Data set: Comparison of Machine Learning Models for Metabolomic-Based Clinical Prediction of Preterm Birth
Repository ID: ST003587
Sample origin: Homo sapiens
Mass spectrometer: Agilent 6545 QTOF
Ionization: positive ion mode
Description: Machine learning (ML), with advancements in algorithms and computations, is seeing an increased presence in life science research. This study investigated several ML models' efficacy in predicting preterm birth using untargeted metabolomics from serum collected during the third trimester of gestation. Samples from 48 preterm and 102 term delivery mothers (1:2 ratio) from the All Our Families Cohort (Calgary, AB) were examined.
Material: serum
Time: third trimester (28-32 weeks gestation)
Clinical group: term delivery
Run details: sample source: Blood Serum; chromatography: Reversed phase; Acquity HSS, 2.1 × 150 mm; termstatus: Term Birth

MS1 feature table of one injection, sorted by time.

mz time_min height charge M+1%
246.206 1.24 1.1e3 - -
228.123 1.24 1.1e3 - -
100.075 1.24 1.1e3 - -
204.123 1.24 9.6e2 - -
258.133 1.24 9.4e2 - -
225.123 1.24 8.7e2 - -
260.044 1.24 8.3e2 - -
221.095 1.24 7.8e2 - -
159.063 1.24 7.6e2 - -
200.128 1.24 7.0e2 - -
174.078 1.24 6.7e2 - -
185.165 1.24 6.6e2 - -
212.128 1.24 6.2e2 - -
170.118 1.24 6.2e2 - -
198.148 1.24 6.0e2 - -
213.036 1.24 5.6e2 - -
226.045 1.24 5.2e2 - -
233.032 1.24 4.4e2 - -
306.048 1.24 4.3e2 - -
248.148 1.24 4.2e2 - -
102.127 1.24 4.2e2 - -
279.169 1.24 4.1e2 - -
172.169 1.24 4.0e2 - -
200.091 1.24 3.8e2 - -
218.103 1.25 1.0e3 - -
184.057 1.25 9.2e2 - -
307.186 1.25 7.8e2 - -
124.508 1.25 7.3e2 - -
273.094 1.25 7.2e2 - -
162.017 1.25 6.8e2 - -
305.119 1.25 5.9e2 - -
149.080 1.25 5.6e2 - -
115.075 1.25 5.4e2 - -
351.227 1.25 4.8e2 - -
136.507 1.25 4.4e2 - -
209.090 1.25 4.2e2 - -
108.080 1.25 3.6e2 - -
320.157 1.26 1.2e3 - -
411.182 1.26 9.6e2 - -
327.190 1.26 7.4e2 - -
323.028 1.26 6.9e2 - -
140.040 1.26 6.8e2 - -
485.218 1.26 4.3e2 - -
229.974 1.26 4.1e2 - -
145.021 1.26 4.1e2 - -
164.073 1.26 4.0e2 - -
153.013 1.26 3.6e2 - -
210.110 1.26 1.1e3 - -
226.107 1.26 6.0e2 - -
170.012 1.26 5.5e2 - -
233.982 1.26 4.9e2 - -
365.140 1.26 4.5e2 - -
125.528 1.26 3.6e2 - -
215.052 1.27 1.9e3 1 22
174.991 1.27 1.6e3 - -
289.089 1.27 8.8e2 - -
154.084 1.27 8.3e2 - -
217.103 1.27 7.9e2 - -
214.068 1.27 7.8e2 - -
172.040 1.27 6.9e2 - -
240.084 1.27 6.9e2 - -
219.084 1.27 4.7e2 - -
110.975 1.27 4.4e2 - -
212.089 1.27 1.4e3 - -
224.089 1.27 1.1e3 - -
219.017 1.27 8.7e2 - -
260.080 1.27 3.8e2 - -
242.101 1.27 3.8e2 - -
243.083 1.28 1.2e3 - -
215.089 1.28 4.6e2 - -
333.046 1.28 4.2e2 - -
153.065 1.28 1.7e3 - -
233.100 1.28 7.8e2 - -
226.068 1.28 5.7e2 - -
226.144 1.28 5.0e2 - -
240.999 1.28 4.6e2 - -
176.065 1.29 1.3e3 - -
152.070 1.29 5.8e2 - -
188.000 1.31 7.2e2 - -
203.089 1.32 1.5e3 - -
201.073 1.32 6.5e2 - -
275.109 1.32 5.8e2 - -
193.974 1.32 4.7e2 - -
244.994 1.33 1.6e3 - -
228.084 1.34 1.8e3 - -
337.041 1.34 8.6e2 - -
199.058 1.34 8.1e2 - -
259.025 1.34 4.5e2 - -
215.069 1.35 6.1e2 - -
176.029 1.35 7.9e2 - -
209.059 1.36 4.6e2 - -
163.047 1.37 4.4e2 - -
238.013 1.37 4.9e2 - -
249.028 1.38 5.5e2 - -
162.998 1.39 4.6e2 - -
127.072 1.40 4.0e2 - -
81.009 1.40 3.5e2 - -
327.095 1.40 1.6e3 - -
251.020 1.40 8.1e2 - -
98.983 1.40 5.8e2 - -
